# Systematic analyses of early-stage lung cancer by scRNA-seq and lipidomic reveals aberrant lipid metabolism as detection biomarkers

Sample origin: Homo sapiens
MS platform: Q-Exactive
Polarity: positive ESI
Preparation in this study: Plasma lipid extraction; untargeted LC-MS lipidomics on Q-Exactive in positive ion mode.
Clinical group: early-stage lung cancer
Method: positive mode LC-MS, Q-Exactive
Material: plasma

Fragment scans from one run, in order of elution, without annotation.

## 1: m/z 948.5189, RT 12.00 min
|Peak m/z|intensity|
|:---|:---|
|948.523|9|
|912.552|2|
|876.576|1|
|185.077|7|
|184.074|100|
|125.000|12|
|104.108|2|
|98.985|2|
|86.097|20|
|71.074|2|

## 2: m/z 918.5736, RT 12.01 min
|Peak m/z|intensity|
|:---|:---|
|918.577|16|
|185.077|3|
|184.074|100|
|125.000|11|
|104.107|1|
|98.985|1|
|86.097|19|
|71.074|2|

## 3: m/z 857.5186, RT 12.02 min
|Peak m/z|intensity|
|:---|:---|
|857.525|3|
|186.078|4|
|185.077|12|
|184.074|100|
|125.000|11|
|104.107|2|
|91.931|2|
|87.100|2|
|86.097|19|
|60.082|4|

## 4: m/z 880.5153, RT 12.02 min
|Peak m/z|intensity|
|:---|:---|
|186.078|2|
|185.077|8|
|184.074|100|
|125.000|11|
|98.985|1|
|91.930|4|
|86.097|21|
|71.074|1|

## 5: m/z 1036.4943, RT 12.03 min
|Peak m/z|intensity|
|:---|:---|
|1000.508|6|
|977.413|4|
|708.525|7|
|707.524|13|
|185.077|7|
|184.074|100|
|146.982|7|
|125.000|14|
|91.933|5|
|86.097|31|

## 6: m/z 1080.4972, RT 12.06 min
|Peak m/z|intensity|
|:---|:---|
|1080.499|24|
|185.077|5|
|184.074|100|
|125.000|16|
|120.058|1|
|104.107|2|
|98.985|3|
|91.932|1|
|86.097|23|

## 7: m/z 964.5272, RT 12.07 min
|Peak m/z|intensity|
|:---|:---|
|829.550|5|
|828.556|11|
|709.536|4|
|645.485|5|
|185.077|6|
|184.074|100|
|146.982|8|
|125.000|12|
|91.931|9|
|86.097|26|

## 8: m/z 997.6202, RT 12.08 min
|Peak m/z|intensity|
|:---|:---|
|997.605|4|
|980.605|4|
|979.598|8|
|185.077|5|
|184.074|100|
|125.000|12|
|98.984|3|
|91.931|6|
|86.097|20|
|71.074|3|

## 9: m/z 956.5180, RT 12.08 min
|Peak m/z|intensity|
|:---|:---|
|956.530|12|
|899.438|2|
|898.449|10|
|897.462|5|
|185.077|5|
|184.074|100|
|162.956|2|
|125.000|12|
|86.097|26|
|71.074|4|

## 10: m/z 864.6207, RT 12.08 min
|Peak m/z|intensity|
|:---|:---|
|807.573|6|
|806.570|15|
|185.077|3|
|184.074|100|
|125.000|10|
|104.108|2|
|86.097|18|
|71.074|1|
|60.082|3|

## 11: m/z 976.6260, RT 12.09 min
|Peak m/z|intensity|
|:---|:---|
|919.580|10|
|918.577|24|
|185.077|3|
|184.074|100|
|125.000|11|
|104.108|2|
|102.066|1|
|98.985|1|
|86.097|19|
|71.074|2|

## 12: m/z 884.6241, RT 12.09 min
|Peak m/z|intensity|
|:---|:---|
|827.576|6|
|826.573|17|
|185.077|3|
|184.074|100|
|125.000|9|
|104.108|1|
|86.097|16|
|71.074|1|
